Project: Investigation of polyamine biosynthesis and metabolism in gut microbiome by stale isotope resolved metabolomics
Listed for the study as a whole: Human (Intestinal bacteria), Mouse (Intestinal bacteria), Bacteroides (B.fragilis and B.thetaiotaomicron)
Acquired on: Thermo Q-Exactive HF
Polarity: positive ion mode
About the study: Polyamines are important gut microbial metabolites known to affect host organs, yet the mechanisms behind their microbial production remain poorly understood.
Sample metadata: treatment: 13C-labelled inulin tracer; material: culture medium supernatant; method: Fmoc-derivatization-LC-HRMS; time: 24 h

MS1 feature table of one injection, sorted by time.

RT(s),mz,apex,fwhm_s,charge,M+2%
72,302.1957,7.5e5,3,1,-
72,243.6843,5.1e5,5,-,-
72,531.2646,1.4e6,4,1,-
72,171.1014,9.9e5,5,1,-
72,521.2148,6.2e5,7,1,-
72,127.0502,1.6e6,2,-,-
73,114.0915,2.5e6,8,-,-
73,104.0709,1.2e6,2,-,-
73,102.0916,6.9e5,14,-,-
73,120.0237,6.6e5,8,-,-
73,113.9638,5.1e5,98,-,-
74,127.0502,1.6e6,3,1,18
74,81.0704,2.2e6,3,-,-
74,115.0503,1.0e6,4,-,-
74,173.1283,9.3e5,5,-,-
74,200.0738,5.8e5,5,-,-
75,147.0763,2.5e6,5,1,-
75,79.0548,2.1e6,36,-,-
75,135.1167,1.5e6,14,-,-
75,121.1012,1.0e6,31,-,-
75,129.1274,9.6e5,43,-,-
75,202.0804,9.0e5,5,-,-
75,83.0861,8.8e5,23,-,-
75,167.0561,1.9e6,5,-,-
75,130.1226,5.5e5,7,-,-
75,181.0969,2.3e6,6,1,8
75,201.1231,2.0e6,5,-,-
76,80.0500,1.5e6,4,-,-
76,104.0709,1.3e6,3,1,-
76,137.0596,5.9e5,20,-,-
76,139.1116,1.7e6,53,-,-
77,219.0795,1.2e6,5,1,-
77,130.9663,6.4e5,11,-,-
77,116.0166,5.4e5,9,-,-
77,81.0704,2.1e6,4,-,-
77,189.0464,1.5e6,6,1,-
77,120.0560,7.7e5,6,-,-
77,147.0473,6.3e5,6,-,-
77,149.0540,2.2e6,5,1,8
77,187.1439,1.4e6,5,1,-
